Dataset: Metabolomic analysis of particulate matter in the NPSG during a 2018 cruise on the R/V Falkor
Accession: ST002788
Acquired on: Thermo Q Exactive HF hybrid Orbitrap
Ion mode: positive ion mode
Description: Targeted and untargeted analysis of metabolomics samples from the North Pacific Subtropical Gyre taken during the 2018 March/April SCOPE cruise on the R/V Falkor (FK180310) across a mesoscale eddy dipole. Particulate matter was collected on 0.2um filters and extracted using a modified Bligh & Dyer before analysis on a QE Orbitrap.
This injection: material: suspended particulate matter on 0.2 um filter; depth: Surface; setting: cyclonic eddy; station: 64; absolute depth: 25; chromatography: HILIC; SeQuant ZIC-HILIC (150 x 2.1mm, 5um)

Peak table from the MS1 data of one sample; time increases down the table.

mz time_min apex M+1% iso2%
222.149 14.12 3.3e4 - -
95.050 14.15 9.5e4 - -
366.212 14.15 5.3e4 - -
137.133 14.15 4.3e4 - -
202.108 14.15 4.2e4 - -
212.019 14.15 4.0e4 - -
418.244 14.15 3.8e4 - -
188.092 14.15 3.7e4 - -
105.954 14.15 3.3e4 - -
306.191 14.17 1.4e5 - -
189.160 14.17 8.3e4 - -
197.154 14.17 7.4e4 - -
83.086 14.17 3.9e4 - -
378.249 14.17 3.8e4 - -
195.025 14.18 4.3e4 - -
410.239 14.18 4.2e4 - -
335.190 14.18 4.0e4 - -
142.086 14.18 3.6e4 - -
269.035 14.20 2.6e5 - -
334.222 14.20 6.0e4 - -
90.056 14.20 4.4e4 - -
264.181 14.20 4.1e4 - -
360.238 14.20 4.0e4 - -
383.399 14.20 3.5e4 - -
71.050 14.20 3.3e4 - -
183.029 14.20 3.3e4 - -
85.029 14.20 3.1e4 - -
352.197 14.21 5.7e4 - -
266.160 14.21 5.1e4 - -
422.238 14.21 3.8e4 - -
272.186 14.21 3.4e4 - -
140.079 14.21 3.4e4 - -
215.164 14.24 1.1e5 - -
151.112 14.24 1.1e5 - -
232.119 14.24 4.3e4 - -
160.097 14.24 3.9e4 - -
318.155 14.24 3.8e4 - -
274.201 14.24 3.3e4 - -
280.176 14.26 5.1e4 - -
420.259 14.26 4.9e4 - -
450.270 14.26 3.0e4 - -
346.186 14.27 3.2e4 - -
330.191 14.27 3.2e4 - -
186.944 14.29 3.0e5 - -
126.103 14.29 1.6e5 - -
130.098 14.29 9.2e4 - -
117.066 14.29 8.2e4 - -
115.087 14.29 8.0e4 - -
112.087 14.29 7.4e4 - -
73.077 14.29 7.3e4 - -
128.082 14.29 6.3e4 - -
145.097 14.29 6.1e4 - -
127.050 14.29 5.1e4 - -
163.033 14.29 4.3e4 - -
101.108 14.29 3.0e4 - -
278.211 14.31 4.4e4 - -
336.326 14.31 4.2e4 - -
220.154 14.31 3.6e4 - -
404.264 14.31 3.6e4 - -
188.092 14.31 3.4e4 - -
280.263 14.32 1.0e5 - -
480.792 14.32 5.9e4 - -
394.244 14.32 4.7e4 - -
408.259 14.32 4.0e4 - -
142.123 14.32 3.0e4 - -
436.254 14.34 4.4e4 - -
126.092 14.34 3.4e4 - -
214.144 14.34 3.2e4 - -
138.100 14.34 3.2e4 - -
243.159 14.34 3.2e4 - -
299.185 14.34 3.1e4 - -
195.025 14.35 3.0e4 - -
423.851 14.40 3.1e4 - -
161.132 14.43 3.5e4 - -
237.112 14.43 3.4e4 - -
290.196 14.45 7.2e4 - -
227.212 14.45 4.1e4 - -
297.898 14.45 3.9e4 - -
143.011 14.45 3.1e4 - -
107.050 14.45 3.1e4 - -
126.103 14.48 2.9e5 - -
85.077 14.48 2.4e5 - -
98.072 14.48 2.2e5 - -
115.087 14.48 2.0e5 - -
113.071 14.48 2.0e5 - -
101.071 14.48 1.9e5 - -
126.066 14.48 1.8e5 - -
140.082 14.48 1.6e5 - -
284.870 14.48 1.4e5 - -
183.965 14.48 1.4e5 - -
117.103 14.48 1.3e5 - -
69.045 14.48 1.2e5 - -
131.118 14.48 1.0e5 - -
100.040 14.48 1.0e5 - -
133.097 14.48 9.4e4 - -
105.066 14.48 8.5e4 - -
313.143 14.48 5.8e4 - -
127.050 14.48 4.9e4 - -
228.159 14.48 3.9e4 - -
222.149 14.48 3.5e4 - -
172.116 14.48 3.2e4 - -
241.154 14.49 4.8e4 - -
338.217 14.49 4.8e4 - -
360.201 14.49 4.6e4 - -
159.117 14.49 3.5e4 - -
239.923 14.49 3.5e4 - -
71.050 14.49 3.2e4 - -
337.205 14.53 3.6e4 - -
408.259 14.54 4.4e4 - -
383.400 14.54 4.0e4 - -
83.086 14.54 3.8e4 - -
418.243 14.54 3.4e4 - -
284.004 14.54 3.2e4 - -
376.197 14.54 3.2e4 - -
192.102 14.54 3.1e4 - -
303.902 14.56 1.0e5 - -
324.202 14.56 9.9e4 - -
350.217 14.56 9.2e4 - -
178.123 14.56 4.5e4 - -
272.150 14.56 4.0e4 - -
330.191 14.56 4.0e4 - -
294.155 14.56 4.0e4 - -
442.884 14.56 3.4e4 - -
138.099 14.56 3.1e4 - -
352.233 14.57 6.2e4 - -
185.154 14.57 4.4e4 - -
225.980 14.57 4.1e4 - -
126.092 14.57 3.3e4 - -
260.186 14.57 3.0e4 - -
89.060 14.59 3.4e4 - -
382.244 14.60 5.2e4 - -
285.133 14.60 3.9e4 - -
177.055 14.60 3.9e4 - -
243.207 14.60 3.1e4 - -
161.132 14.60 3.0e4 - -
109.076 14.62 2.3e5 - -
103.087 14.62 2.3e5 - -
113.071 14.62 2.1e5 - -
115.087 14.62 2.0e5 - -
140.082 14.62 1.9e5 - -
284.870 14.62 1.4e5 - -
123.055 14.62 7.6e4 - -
139.086 14.62 6.9e4 - -
153.102 14.62 4.3e4 - -
143.107 14.68 4.4e4 - -
122.547 14.68 4.1e4 - -
142.123 14.68 3.8e4 - -
299.185 14.70 3.4e4 - -
331.175 14.70 3.2e4 - -
220.154 14.70 3.1e4 - -
383.874 14.70 3.0e4 - -
404.807 14.71 3.2e4 - -
192.102 14.71 3.1e4 - -
434.239 14.71 3.0e4 - -
275.149 14.74 3.8e4 - -
251.164 14.74 3.6e4 - -
71.050 14.74 3.0e4 - -
236.149 14.76 3.4e4 - -
348.238 14.78 3.5e4 - -
272.186 14.78 3.2e4 - -
218.102 14.79 3.6e4 - -
160.097 14.79 3.6e4 - -
233.915 14.81 7.8e4 - -
207.138 14.81 3.5e4 - -
123.055 14.81 3.2e4 - -
286.165 14.81 3.0e4 - -
332.170 14.82 4.0e4 - -
227.091 14.82 3.5e4 - -
410.239 14.84 3.0e4 - -
165.071 14.90 1.0e5 - -
173.117 14.90 4.3e4 - -
313.000 14.90 3.9e4 - -
73.532 14.90 3.2e4 - -
132.066 14.90 3.0e4 - -
166.071 14.92 3.4e4 - -
175.112 14.93 3.9e4 - -
357.099 14.97 7.8e4 - -
313.044 14.97 3.0e4 - -
188.092 14.98 3.5e4 - -
183.113 14.98 3.1e4 - -
199.181 15.00 3.9e4 - -
327.180 15.00 3.9e4 - -
253.180 15.00 3.8e4 - -
139.087 15.00 3.3e4 - -
105.066 15.00 3.0e4 - -
378.249 15.01 3.5e4 - -
101.985 15.03 3.3e4 - -
102.128 15.03 3.3e4 - -
272.186 15.03 3.0e4 - -
75.100 15.05 4.0e4 - -
89.072 15.08 2.2e5 - -
103.087 15.08 1.9e5 - -
204.913 15.08 1.5e5 - -
126.103 15.08 1.2e5 - -
130.098 15.08 1.1e5 - -
102.067 15.08 9.4e4 - -
114.066 15.08 6.5e4 - -
183.965 15.08 4.9e4 - -
325.201 15.08 3.3e4 - -
238.889 15.08 3.1e4 - -
